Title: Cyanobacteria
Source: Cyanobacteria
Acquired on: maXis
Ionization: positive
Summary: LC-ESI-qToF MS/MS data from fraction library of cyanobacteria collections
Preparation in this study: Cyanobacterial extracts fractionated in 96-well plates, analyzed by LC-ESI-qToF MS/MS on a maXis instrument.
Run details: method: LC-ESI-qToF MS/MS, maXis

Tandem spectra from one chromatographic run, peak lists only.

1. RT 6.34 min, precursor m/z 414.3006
72.055	36
93.072	59
121.064	41
133.084	42
159.114	52
165.091	174
209.114	38
271.154	999
272.157	149
273.162	40
291.233	50
336.110	31
397.294	454
398.297	98

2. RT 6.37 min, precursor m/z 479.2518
108.088	678
172.028	604
191.115	703
216.121	777
219.100	715
262.149	641
299.161	629
308.143	987
336.163	641
343.240	666
458.100	617
458.692	617
459.272	777
477.291	999

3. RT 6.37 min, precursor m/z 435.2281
137.058	687
140.922	599
155.074	624
240.148	749
269.011	687
295.134	749
299.058	599
312.156	674
369.316	762
389.231	637
398.158	999
432.206	550
432.285	624
433.208	562

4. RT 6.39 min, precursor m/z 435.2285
138.022	456
144.084	738
221.114	423
221.141	380
226.967	510
240.139	641
269.027	391
345.215	467
355.286	391
395.269	434
425.159	521
432.203	999
433.215	977
433.326	738

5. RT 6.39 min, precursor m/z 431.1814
142.040	435
156.033	633
163.075	435
177.150	406
183.119	514
205.123	999
206.125	455
243.023	435
330.692	514
355.113	455
362.263	416
374.265	455
428.338	465
429.177	475

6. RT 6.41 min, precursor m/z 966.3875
156.104	151
228.158	140
363.157	193
463.293	161
534.230	138
635.196	247
636.200	154
740.472	174
747.322	999
748.326	247
749.317	203
865.381	146
949.430	138
964.422	151

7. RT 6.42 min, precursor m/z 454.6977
133.083	161
163.110	114
165.091	218
227.135	108
247.205	191
266.152	112
267.212	108
315.179	506
328.206	147
396.268	207
412.153	112
433.268	134
439.170	114
441.318	999

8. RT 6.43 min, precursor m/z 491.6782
241.029	166
275.070	158
283.095	166
311.108	169
373.171	193
382.145	999
382.653	158
382.690	152
383.147	215
427.702	161
457.685	223
458.679	174
461.716	166
474.703	212

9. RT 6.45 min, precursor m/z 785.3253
172.027	682
337.136	563
359.161	563
377.167	999
409.208	650
476.185	586
623.200	515
658.302	539
671.361	737
707.330	547
717.327	737
749.336	578
751.339	618
765.362	634

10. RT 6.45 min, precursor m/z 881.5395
166.087	398
234.027	407
269.193	740
308.953	518
331.927	425
376.247	407
441.145	407
519.100	398
536.869	407
540.203	425
593.113	398
877.507	740
878.499	472
879.560	999

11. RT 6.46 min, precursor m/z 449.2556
221.146	465
272.978	449
307.688	465
314.184	457
378.237	847
378.733	999
399.752	465
414.261	525
415.753	542
426.276	542
426.769	787
435.270	601
435.844	474
440.769	533

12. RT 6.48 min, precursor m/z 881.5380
134.999	796
234.948	680
281.140	666
301.095	709
338.097	796
409.129	753
467.927	695
496.083	680
729.285	738
805.724	811
824.885	680
853.598	999
877.499	869
879.478	738

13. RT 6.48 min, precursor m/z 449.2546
237.122	418
272.166	725
301.696	568
329.205	650
378.735	999
379.242	595
387.258	595
394.734	465
396.155	452
399.762	588
413.757	582
426.765	958
435.279	540
436.283	418

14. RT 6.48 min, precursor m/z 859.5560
115.083	439
141.103	404
169.098	550
209.090	308
238.100	308
268.164	605
396.220	409
408.323	525
451.362	424
479.360	999
647.449	348
719.510	439
746.512	419
831.615	454

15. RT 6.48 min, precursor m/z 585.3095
155.036	980
166.123	523
173.044	457
224.011	447
235.134	476
240.100	485
251.096	504
366.164	504
367.171	999
391.306	542
421.272	571
449.276	485
453.302	523
529.402	447

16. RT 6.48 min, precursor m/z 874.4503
128.955	202
292.276	207
339.145	290
395.179	317
565.251	255
628.263	246
777.367	238
779.505	211
838.539	308
840.424	220
850.521	216
854.420	211
856.480	999
859.481	418

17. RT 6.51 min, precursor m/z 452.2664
128.959	108
177.134	102
186.083	98
188.097	104
244.132	116
281.143	106
329.706	108
336.234	102
387.258	106
396.273	202
435.781	102
440.780	102
449.274	999
449.779	478

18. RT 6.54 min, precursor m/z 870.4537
204.095	231
220.111	236
384.978	226
419.280	259
497.217	221
512.194	221
628.390	283
643.345	217
753.384	217
773.465	221
849.447	231
850.961	231
856.483	999
857.503	306

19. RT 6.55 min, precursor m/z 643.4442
154.123	560
190.158	560
256.957	509
265.104	540
288.927	530
331.220	683
518.283	652
545.321	612
558.288	540
597.838	530
638.916	509
639.412	621
640.289	999
641.380	805

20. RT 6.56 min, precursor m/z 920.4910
158.964	802
267.140	721
299.164	999
340.123	737
403.229	721
407.902	802
472.293	754
571.156	770
586.347	754
621.819	721
644.472	786
701.316	786
830.455	754
884.581	966

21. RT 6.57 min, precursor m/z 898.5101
110.135	164
144.101	538
163.159	155
504.322	498
505.326	305
506.315	189
506.329	173
507.325	152
536.346	203
848.516	155
880.539	999
881.543	395
882.546	369
883.544	208

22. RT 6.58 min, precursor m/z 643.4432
190.084	688
236.142	714
245.125	558
315.122	558
320.194	701
368.218	571
387.218	636
476.215	701
574.691	662
621.849	999
628.303	623
639.329	649
640.403	830
641.348	973

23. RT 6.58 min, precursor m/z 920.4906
144.100	494
275.109	567
277.110	474
341.954	577
367.188	916
423.206	484
480.236	484
520.324	999
673.698	546
789.987	649
790.983	515
884.550	556
901.858	494
903.517	618

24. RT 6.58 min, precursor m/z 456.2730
173.996	84
188.091	105
270.200	69
294.088	87
315.179	338
316.181	91
324.254	70
378.260	67
384.907	66
385.175	72
396.273	999
397.277	320
398.275	102
441.325	86

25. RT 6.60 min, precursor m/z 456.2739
133.086	68
174.130	66
188.089	189
209.188	114
210.193	108
211.149	70
291.228	70
315.181	312
316.181	80
324.249	91
396.274	999
397.278	297
414.291	97
441.320	364

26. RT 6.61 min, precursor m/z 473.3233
114.056	504
119.088	524
154.089	465
195.110	475
199.096	524
204.107	544
243.222	455
261.099	514
305.201	455
311.143	445
396.275	999
408.252	485
443.346	465
444.726	495

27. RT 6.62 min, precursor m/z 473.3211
135.004	271
159.119	261
164.162	234
165.130	234
173.076	239
184.125	315
199.094	244
296.146	250
315.179	282
323.107	239
396.269	999
397.279	326
399.429	239
440.756	271

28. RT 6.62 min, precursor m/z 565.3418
142.061	925
161.063	833
233.072	777
262.245	795
314.215	758
320.850	999
329.166	907
360.295	833
374.974	907
391.168	925
419.323	814
438.190	981
503.338	888
547.172	981

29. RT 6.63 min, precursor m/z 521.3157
149.137	262
162.050	285
217.103	999
243.124	535
279.068	297
283.142	297
287.140	268
297.070	755
301.136	291
335.129	327
374.238	309
505.268	309
519.027	309
519.326	488

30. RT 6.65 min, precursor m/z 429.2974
104.066	324
105.074	380
155.133	317
158.961	352
190.949	415
209.190	310
215.037	345
226.953	626
257.190	310
276.116	324
355.187	415
374.195	345
426.314	527
427.313	999

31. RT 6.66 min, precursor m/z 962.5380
328.228	237
341.236	237
342.274	251
801.486	293
856.800	237
918.443	428
919.430	274
923.362	246
944.573	999
945.588	502
946.554	293
947.578	511
959.432	297
959.967	279

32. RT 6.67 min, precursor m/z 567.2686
407.221	39
421.238	273
422.238	124
435.252	64
436.259	40
465.233	46
479.243	203
480.246	54
481.253	40
493.259	46
494.265	264
495.267	91
539.266	47
565.371	999

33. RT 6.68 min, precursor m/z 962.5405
144.103	240
176.111	240
184.098	339
288.271	259
342.318	240
426.299	240
512.337	259
555.400	240
918.426	561
942.606	245
944.573	999
945.553	368
946.575	424
958.461	288

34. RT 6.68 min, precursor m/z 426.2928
105.070	784
165.063	569
170.094	526
224.094	558
271.158	837
311.881	505
337.040	590
339.159	558
369.150	612
384.181	580
385.175	859
402.146	558
407.336	880
411.317	999

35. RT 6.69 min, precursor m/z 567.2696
287.147	50
407.223	69
421.238	339
422.241	192
435.256	45
465.229	65
466.232	77
479.244	331
480.247	105
494.266	370
495.272	90
507.274	47
538.256	62
565.371	999

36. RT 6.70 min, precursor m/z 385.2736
133.059	431
134.979	999
144.098	494
144.916	410
175.006	652
214.124	505
225.111	442
298.287	452
310.312	421
314.120	442
324.317	431
325.206	789
328.221	442
369.208	410

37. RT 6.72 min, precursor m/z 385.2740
129.070	767
189.024	839
189.084	999
191.169	732
241.045	749
248.985	803
252.195	732
290.251	874
303.101	820
308.247	785
317.118	732
325.171	714
325.205	982
325.321	857

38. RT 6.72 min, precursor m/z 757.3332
251.069	782
289.096	684
373.182	999
393.178	804
535.224	880
569.305	630
607.244	902
665.328	782
689.314	880
690.318	652
693.378	760
707.328	630
709.354	782
740.367	663

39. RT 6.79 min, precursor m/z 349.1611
155.024	346
197.209	315
203.141	354
210.132	377
239.089	300
246.035	323
246.160	308
246.216	315
287.245	300
309.200	999
318.924	300
331.187	330
347.218	338
347.344	300

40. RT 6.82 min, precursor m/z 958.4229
359.163	383
360.167	417
555.187	301
593.234	330
633.290	315
675.302	999
676.308	320
693.321	853
694.313	320
707.332	718
708.325	330
709.329	291
725.343	815
726.344	378

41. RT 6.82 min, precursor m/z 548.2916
163.110	159
194.079	457
199.094	165
227.095	285
308.147	853
344.220	999
362.223	178
380.173	308
380.229	169
458.290	302
459.294	370
476.296	513
477.307	214
518.251	165

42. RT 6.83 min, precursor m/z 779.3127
164.108	486
186.058	585
272.205	441
288.913	405
300.136	414
310.224	441
380.978	405
473.357	432
607.251	459
621.417	666
676.320	405
691.295	999
698.378	423
720.791	459

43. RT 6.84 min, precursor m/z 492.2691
111.042	283
177.110	146
194.999	169
226.948	353
263.096	149
288.199	216
306.205	999
307.204	356
387.218	161
407.170	169
416.003	155
420.271	610
421.282	222
452.188	289

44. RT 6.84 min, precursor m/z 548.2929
176.063	310
194.077	405
287.150	457
308.147	999
309.154	520
324.140	384
339.142	316
344.219	994
380.164	947
381.183	289
476.301	394
490.265	305
530.384	310
546.401	310

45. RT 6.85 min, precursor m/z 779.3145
133.082	769
138.052	702
146.102	729
288.923	729
309.197	958
309.281	662
375.142	729
424.316	702
548.200	729
599.780	648
619.235	702
691.295	999
724.342	702
746.321	662

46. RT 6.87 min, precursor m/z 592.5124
107.090	305
180.177	458
197.202	826
198.184	999
199.188	379
293.218	316
307.164	347
377.345	379
378.353	830
394.379	620
395.377	652
542.342	321
574.535	721
590.485	331

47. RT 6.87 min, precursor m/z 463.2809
165.088	806
199.091	788
239.126	736
250.163	824
255.081	701
267.201	736
282.184	788
373.248	788
380.216	736
382.225	806
401.171	894
417.681	999
445.022	719
461.312	719

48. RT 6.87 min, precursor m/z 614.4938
138.036	482
242.049	411
259.034	428
288.913	419
377.147	562
424.213	411
442.285	482
477.052	428
522.813	446
533.294	419
549.281	464
566.252	508
611.238	446
612.308	999

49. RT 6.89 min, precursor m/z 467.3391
116.071	55
206.985	55
238.216	452
266.210	999
267.213	100
301.180	52
302.159	787
312.147	58
351.662	52
380.281	281
381.251	57
381.281	94
427.190	58
464.306	65

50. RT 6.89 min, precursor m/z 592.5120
181.163	407
197.201	999
198.179	491
246.128	318
265.045	285
269.153	285
377.347	826
378.343	413
394.377	943
395.379	915
484.741	307
574.406	385
574.526	491
589.172	290

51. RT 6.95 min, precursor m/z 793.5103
134.999	73
144.105	77
193.091	68
288.928	79
335.266	69
424.919	83
467.360	999
467.491	116
468.363	437
520.266	66
588.907	72
713.377	65
781.409	69
790.911	71

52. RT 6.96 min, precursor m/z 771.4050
134.057	135
204.143	132
226.958	165
234.977	165
277.155	138
357.290	144
430.306	141
467.359	588
468.361	999
469.362	312
543.420	135
622.304	135
702.849	135
766.351	135

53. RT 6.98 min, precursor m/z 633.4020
126.051	670
187.148	522
351.148	556
362.928	704
441.302	522
467.387	772
505.357	591
535.425	545
573.707	579
575.429	579
616.499	556
630.342	977
631.342	999
631.422	647

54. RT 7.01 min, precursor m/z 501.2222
177.126	136
271.212	134
293.183	103
321.180	369
353.207	93
359.208	180
373.667	97
381.203	856
382.207	178
413.229	199
421.194	89
441.227	999
442.228	459
499.358	301

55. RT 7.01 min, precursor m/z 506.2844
156.086	246
195.129	215
226.094	208
274.175	281
292.187	999
293.189	288
380.150	211
386.783	211
392.237	568
406.256	734
407.257	419
443.233	315
472.690	257
504.264	242

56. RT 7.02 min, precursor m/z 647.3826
183.119	686
189.075	529
205.054	548
224.047	558
226.945	715
227.179	460
316.890	490
352.898	490
372.180	451
418.251	451
486.358	842
608.314	500
628.294	999
629.293	460

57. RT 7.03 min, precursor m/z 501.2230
173.095	44
292.108	41
299.201	44
321.183	236
322.183	68
353.211	78
381.203	403
382.206	105
413.230	199
414.233	75
441.225	999
442.228	303
443.227	71
484.325	63

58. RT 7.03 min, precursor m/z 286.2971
117.087	140
146.107	170
153.154	114
169.088	134
224.998	163
227.887	124
231.029	137
249.182	118
268.298	238
284.267	235
284.292	163
284.329	999

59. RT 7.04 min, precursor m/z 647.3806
203.061	375
207.131	278
213.065	339
224.043	273
385.184	321
410.376	273
432.079	327
439.206	266
485.366	999
485.413	266
551.434	266
592.598	381
628.291	460
629.307	430

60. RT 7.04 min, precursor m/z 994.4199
315.023	84
410.199	87
648.419	100
676.267	102
759.349	80
775.354	999
776.360	358
777.357	317
778.354	95
825.563	72
892.416	80
893.396	84
930.625	72
992.606	113

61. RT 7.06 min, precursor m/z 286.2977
97.066	107
154.086	99
198.006	104
203.115	99
215.050	107
220.937	122
234.962	107
244.928	125
248.090	101
266.106	144
266.298	144
268.302	248
284.302	232
284.330	999

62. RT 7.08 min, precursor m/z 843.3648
239.030	309
371.150	289
377.169	999
377.242	309
391.185	285
398.908	285
503.207	318
693.279	294
693.355	429
709.364	285
725.333	352
743.363	328
775.355	454
825.393	463

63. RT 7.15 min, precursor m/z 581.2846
380.395	221
416.418	184
421.237	699
422.239	729
436.254	207
465.228	187
479.243	308
493.262	484
494.268	897
495.268	539
507.273	203
553.279	999
554.279	562
579.383	239

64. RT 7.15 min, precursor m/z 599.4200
143.881	749
144.074	906
165.121	703
172.132	749
180.107	921
271.079	734
275.214	874
356.031	749
397.132	765
564.312	812
594.396	781
597.257	890
597.306	999
597.481	718

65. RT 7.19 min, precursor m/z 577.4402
379.393	94
407.222	135
421.238	711
422.242	258
435.255	86
465.225	79
476.255	95
479.244	241
493.260	177
494.267	635
507.273	156
552.269	137
553.280	999
554.281	83

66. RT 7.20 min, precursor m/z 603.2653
226.951	303
286.143	354
444.217	314
498.233	303
514.272	308
515.239	725
516.257	999
584.412	405
598.596	428
599.449	383
600.365	377
600.456	731
601.370	331
601.446	611

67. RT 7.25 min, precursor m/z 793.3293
198.207	189
226.946	272
417.234	213
446.110	182
476.214	185
486.658	182
594.203	234
657.488	272
691.300	999
692.302	500
693.288	321
732.133	182
765.369	231
786.953	227

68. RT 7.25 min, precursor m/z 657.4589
109.072	414
123.113	382
163.110	390
226.950	349
252.143	479
311.132	365
321.987	341
337.218	406
452.662	447
481.424	999
508.206	430
514.348	357
548.512	422
652.030	390

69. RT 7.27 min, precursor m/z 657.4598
130.071	463
195.107	491
260.083	509
311.076	518
328.105	536
337.235	472
351.674	636
391.092	463
419.187	491
481.413	609
482.419	545
560.278	481
649.892	481
655.276	999

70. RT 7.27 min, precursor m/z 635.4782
109.099	79
226.951	98
281.115	76
317.326	71
387.400	135
388.432	70
405.407	223
423.418	156
430.915	71
441.430	260
442.434	119
459.439	999
460.441	205
633.427	87

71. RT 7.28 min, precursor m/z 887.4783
187.096	868
312.158	852
430.207	754
467.215	803
468.390	999
509.292	852
518.264	934
536.374	770
551.864	950
595.532	770
622.269	819
646.209	803
794.110	754
800.736	983

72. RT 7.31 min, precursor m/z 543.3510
132.988	510
163.151	554
169.104	500
175.087	565
204.143	554
240.174	543
288.920	510
386.283	521
405.132	500
439.845	510
477.161	500
481.343	804
512.352	608
513.364	999

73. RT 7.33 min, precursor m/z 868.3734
141.057	188
173.094	164
360.147	174
367.218	164
558.246	158
623.238	161
671.360	171
691.303	999
692.307	178
693.292	342
751.806	164
798.261	174
801.971	168
865.378	221

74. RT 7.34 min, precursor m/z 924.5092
144.103	125
172.137	145
278.127	122
361.153	120
367.178	120
431.066	118
494.801	113
647.455	111
706.273	120
803.324	131
888.567	111
922.006	980
922.093	134
922.556	999

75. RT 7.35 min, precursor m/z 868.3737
226.945	474
241.109	422
278.101	414
343.228	456
401.846	431
418.316	405
598.280	465
691.297	999
692.302	964
693.296	646
695.299	439
703.333	594
810.735	474
817.412	414

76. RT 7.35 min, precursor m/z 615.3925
203.047	418
204.058	490
324.302	418
386.196	445
395.362	718
411.219	436
448.143	454
507.296	445
540.961	445
555.142	436
608.315	490
610.309	418
613.335	863
613.412	999

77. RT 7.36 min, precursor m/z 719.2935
226.955	602
246.141	625
292.095	613
321.128	568
328.080	715
338.166	670
377.165	999
422.196	942
424.267	670
548.199	693
669.313	579
699.887	579
701.309	795
702.312	840

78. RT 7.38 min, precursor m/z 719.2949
190.086	638
232.134	595
417.153	659
427.862	616
476.191	871
548.197	999
622.398	531
633.930	585
651.842	595
701.330	744
702.305	723
709.306	553
715.523	797
716.564	574

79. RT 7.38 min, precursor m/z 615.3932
157.983	473
188.119	505
191.224	473
210.069	579
272.080	547
351.248	484
377.752	452
395.363	968
396.386	484
409.200	537
425.178	452
478.318	452
530.908	999
538.866	526

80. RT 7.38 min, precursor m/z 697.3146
105.071	423
245.105	416
265.047	513
271.142	493
359.159	999
377.174	715
378.168	694
547.214	520
548.217	416
583.316	479
601.323	479
630.302	590
647.313	771
679.332	507

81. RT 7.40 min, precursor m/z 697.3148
144.139	415
163.146	486
233.130	373
239.033	570
278.097	359
343.149	612
377.174	999
464.175	429
467.155	760
575.356	359
615.422	479
629.291	359
679.338	465
693.474	401

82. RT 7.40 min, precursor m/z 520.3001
138.060	261
163.090	227
195.135	275
223.020	256
274.180	241
292.188	999
293.194	338
332.880	236
406.256	999
407.259	381
408.256	309
414.827	261
456.179	285
518.375	294

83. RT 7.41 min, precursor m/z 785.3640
205.197	459
265.044	496
299.137	496
401.204	525
419.217	769
425.018	451
451.250	518
628.380	503
717.349	673
731.350	437
749.368	562
767.402	496
768.306	488
783.455	999

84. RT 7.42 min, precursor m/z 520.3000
138.057	68
144.100	69
274.176	183
292.189	927
293.193	164
389.099	69
398.272	80
406.256	999
407.258	427
408.263	100
441.307	67
498.338	69
518.340	75
518.685	76

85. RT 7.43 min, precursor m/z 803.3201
141.132	456
199.024	432
226.951	432
359.157	583
379.169	496
401.156	512
409.203	735
653.316	456
709.359	464
725.368	607
739.356	871
757.370	999
784.516	440
800.492	520

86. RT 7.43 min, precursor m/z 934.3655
226.952	822
393.955	726
421.080	726
462.264	757
471.107	790
552.196	822
580.361	774
588.279	742
627.249	709
847.474	935
854.469	806
866.981	999
931.311	726
931.548	709

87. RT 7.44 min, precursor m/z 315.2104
198.129	607
218.193	645
245.146	480
250.979	556
251.985	860
255.240	582
297.273	455
313.175	999
313.213	417

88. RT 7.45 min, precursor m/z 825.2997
504.234	75
562.272	81
594.206	110
596.219	75
691.299	302
692.300	104
693.301	71
703.326	97
765.335	999
766.335	465
767.335	195
768.335	120
769.326	75
823.532	80

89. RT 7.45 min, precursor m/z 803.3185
107.082	658
116.071	634
172.026	764
265.048	764
288.124	658
371.169	787
373.010	693
377.167	740
392.187	646
430.929	634
478.144	658
691.357	729
726.271	729
758.374	999

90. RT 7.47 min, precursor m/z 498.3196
116.073	66
224.202	290
225.204	101
230.140	38
231.142	37
252.196	999
253.199	194
344.208	536
345.212	99
346.219	43
366.265	325
367.269	107
384.277	51
481.333	42

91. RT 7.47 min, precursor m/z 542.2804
135.011	53
314.171	999
315.173	149
316.178	53
332.179	93
333.194	51
394.663	43
426.247	50
428.238	391
429.241	160
430.262	41
437.274	45
472.206	45
489.495	47
